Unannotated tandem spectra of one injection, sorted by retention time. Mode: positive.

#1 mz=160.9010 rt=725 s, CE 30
big peaks (>30%): m/z 160.9013
small peaks (<10%): m/z 78.9562

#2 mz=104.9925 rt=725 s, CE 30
big peaks (>30%): m/z 60.0813 61.0847 71.9107

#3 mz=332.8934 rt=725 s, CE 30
big peaks (>30%): m/z 136.9401
small peaks (<10%): m/z 234.8335

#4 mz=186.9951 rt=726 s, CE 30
big peaks (>30%): m/z 104.9927

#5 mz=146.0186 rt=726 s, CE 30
big peaks (>30%): m/z 51.9376 68.2465 76.8244 77.5144 81.1147 84.2918 93.7391 96.0927 128.3129

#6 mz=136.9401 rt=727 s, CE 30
big peaks (>30%): m/z 53.5620 59.6034 63.3232 65.9070 70.6216 71.1172 72.7700 101.2957 109.3086 123.9623

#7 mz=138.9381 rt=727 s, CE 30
big peaks (>30%): m/z 51.2039 51.6568 51.8868 61.8383 63.2962 67.8647 69.5068 87.6971 95.7993 96.1399 114.6090

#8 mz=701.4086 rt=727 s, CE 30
big peaks (>30%): m/z 160.9011 176.8751 701.4079
small peaks (<10%): m/z 58.0877 85.8904 104.0915

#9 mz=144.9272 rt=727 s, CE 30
big peaks (>30%): m/z 144.9273
small peaks (<10%): m/z 55.9360 55.9793 105.1254

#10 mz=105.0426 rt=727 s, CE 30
big peaks (>30%): m/z 60.0813 80.8482 94.7933

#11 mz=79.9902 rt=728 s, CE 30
big peaks (>30%): m/z 51.3401 60.6442 61.1902 64.7699 69.2085

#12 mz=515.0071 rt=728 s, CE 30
big peaks (>30%): m/z 104.9926 186.9953
mid-size peaks (10-30%): m/z 268.9981

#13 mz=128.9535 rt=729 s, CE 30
big peaks (>30%): m/z 128.9535
mid-size peaks (10-30%): m/z 62.9824
small peaks (<10%): m/z 56.0235 57.0234

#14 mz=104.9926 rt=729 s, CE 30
big peaks (>30%): m/z 54.7670 57.8594 62.7633 70.2216 95.5314 101.5833

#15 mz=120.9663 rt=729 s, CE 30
big peaks (>30%): m/z 52.1050 68.7668

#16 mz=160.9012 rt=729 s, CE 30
big peaks (>30%): m/z 160.9013
small peaks (<10%): m/z 78.9562

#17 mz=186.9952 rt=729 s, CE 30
big peaks (>30%): m/z 104.9926

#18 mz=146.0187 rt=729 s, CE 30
big peaks (>30%): m/z 57.1017 61.9462 62.1244 68.3683 72.2313 97.2147 104.9928 107.2943 137.2363

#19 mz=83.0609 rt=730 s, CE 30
big peaks (>30%): m/z 83.0609
small peaks (<10%): m/z 55.0549 56.0502 57.9276

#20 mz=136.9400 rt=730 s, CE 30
big peaks (>30%): m/z 50.7523 68.9656 72.6373 81.5020 84.7334 89.4205 91.3437 95.2077 98.8323

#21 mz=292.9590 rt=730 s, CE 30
big peaks (>30%): m/z 128.9536

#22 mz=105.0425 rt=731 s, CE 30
big peaks (>30%): m/z 54.7656 72.7375 77.2010 85.8928 95.7011 96.1637 97.9123

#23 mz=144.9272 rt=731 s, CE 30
big peaks (>30%): m/z 144.9273
small peaks (<10%): m/z 79.0330 112.1231 113.1537 114.0733 119.0288

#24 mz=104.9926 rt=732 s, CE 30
big peaks (>30%): m/z 55.7503 63.4498 83.7925 85.2002 85.5827 95.4058 96.7323 102.3319

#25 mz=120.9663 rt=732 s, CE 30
big peaks (>30%): m/z 58.9866 68.8038 74.6851 74.9927 78.2619 82.1626 101.3372

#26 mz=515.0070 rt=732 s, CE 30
big peaks (>30%): m/z 104.9927 186.9954
mid-size peaks (10-30%): m/z 268.9983

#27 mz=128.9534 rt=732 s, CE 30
big peaks (>30%): m/z 128.9536
mid-size peaks (10-30%): m/z 62.9824
small peaks (<10%): m/z 58.9766

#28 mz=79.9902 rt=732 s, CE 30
big peaks (>30%): m/z 53.0392 54.7129 57.0030

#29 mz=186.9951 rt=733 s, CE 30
big peaks (>30%): m/z 104.9926

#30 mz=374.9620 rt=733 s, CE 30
big peaks (>30%): m/z 128.9536

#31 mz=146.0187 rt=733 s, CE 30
big peaks (>30%): m/z 60.0814 87.0445
mid-size peaks (10-30%): m/z 71.9003

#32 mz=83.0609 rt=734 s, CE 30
big peaks (>30%): m/z 83.0609
small peaks (<10%): m/z 55.0550 56.0501 68.9057

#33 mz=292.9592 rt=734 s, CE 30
big peaks (>30%): m/z 128.9536

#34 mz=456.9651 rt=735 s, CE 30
big peaks (>30%): m/z 128.9535

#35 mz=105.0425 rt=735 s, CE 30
big peaks (>30%): m/z 51.0205 57.9955 64.9728 65.4360 67.7594 70.7022 95.3518

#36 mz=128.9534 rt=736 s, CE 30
big peaks (>30%): m/z 128.9535
mid-size peaks (10-30%): m/z 62.9824
small peaks (<10%): m/z 91.4649 117.8963

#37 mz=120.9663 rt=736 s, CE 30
big peaks (>30%): m/z 50.5154 53.1952 56.4007 64.3240 73.4695 81.8850 100.1047 100.5509 104.5626

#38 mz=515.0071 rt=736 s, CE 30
big peaks (>30%): m/z 104.9926 186.9953
mid-size peaks (10-30%): m/z 268.9981

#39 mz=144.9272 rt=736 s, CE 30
big peaks (>30%): m/z 144.9273
small peaks (<10%): m/z 53.6008 54.1487 54.3082 54.4713 54.6171 55.7568 56.4088 59.0380 60.5421 71.6970 80.1972 123.6383 126.2832 135.9353

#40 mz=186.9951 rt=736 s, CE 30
big peaks (>30%): m/z 104.9927

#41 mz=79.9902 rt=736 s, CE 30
big peaks (>30%): m/z 50.0603 53.0392 55.8253 63.1781 73.6882

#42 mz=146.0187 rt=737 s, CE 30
big peaks (>30%): m/z 60.0814 87.0445
mid-size peaks (10-30%): m/z 111.8943

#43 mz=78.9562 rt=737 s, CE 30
big peaks (>30%): m/z 78.9562
small peaks (<10%): m/z 55.6214 60.2466 63.9983

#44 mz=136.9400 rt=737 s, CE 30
big peaks (>30%): m/z 55.9814 121.1160 128.1451

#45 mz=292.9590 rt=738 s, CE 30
big peaks (>30%): m/z 128.9536

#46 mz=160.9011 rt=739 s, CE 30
big peaks (>30%): m/z 160.9013
small peaks (<10%): m/z 78.9562

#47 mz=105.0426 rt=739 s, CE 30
big peaks (>30%): m/z 54.9789 63.9366 95.0217

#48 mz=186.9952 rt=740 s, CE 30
big peaks (>30%): m/z 104.9926

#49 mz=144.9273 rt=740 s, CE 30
big peaks (>30%): m/z 144.9272
small peaks (<10%): m/z 57.9549 60.9358 97.9849

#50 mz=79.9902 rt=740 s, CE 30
big peaks (>30%): m/z 53.0392
mid-size peaks (10-30%): m/z 54.9472

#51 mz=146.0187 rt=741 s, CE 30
big peaks (>30%): m/z 60.0814 87.0445
small peaks (<10%): m/z 107.0627 134.0263

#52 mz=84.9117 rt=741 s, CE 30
big peaks (>30%): m/z 84.9118
small peaks (<10%): m/z 85.0765

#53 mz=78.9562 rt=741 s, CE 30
big peaks (>30%): m/z 78.9562
mid-size peaks (10-30%): m/z 63.9982
small peaks (<10%): m/z 61.0111 64.0364 70.5196 75.0204

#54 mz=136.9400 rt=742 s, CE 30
big peaks (>30%): m/z 63.9248 70.9533

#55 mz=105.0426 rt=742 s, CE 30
big peaks (>30%): m/z 60.0814 61.0848

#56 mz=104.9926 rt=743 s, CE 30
big peaks (>30%): m/z 61.0847 98.0256 100.8671

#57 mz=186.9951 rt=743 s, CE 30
big peaks (>30%): m/z 104.9926

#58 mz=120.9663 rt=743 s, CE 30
big peaks (>30%): m/z 60.8968 76.0139 85.8864

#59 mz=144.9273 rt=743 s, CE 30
big peaks (>30%): m/z 144.9272
mid-size peaks (10-30%): m/z 50.9378 62.0271 85.1178 114.0573 121.9659

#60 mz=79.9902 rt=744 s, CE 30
big peaks (>30%): m/z 53.0392
mid-size peaks (10-30%): m/z 70.8937 76.9576

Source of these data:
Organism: Mus musculus
Instrument: Thermo Q Exactive HF-X Orbitrap
Study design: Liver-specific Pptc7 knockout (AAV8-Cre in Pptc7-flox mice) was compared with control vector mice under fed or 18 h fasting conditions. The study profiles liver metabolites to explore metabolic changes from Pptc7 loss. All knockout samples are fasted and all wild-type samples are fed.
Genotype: wild type
Method: HILIC positive mode
Treatment: fed (control)
Extract: acetonitrile/methanol/water 4/4/2
Material: Liver
Dataset: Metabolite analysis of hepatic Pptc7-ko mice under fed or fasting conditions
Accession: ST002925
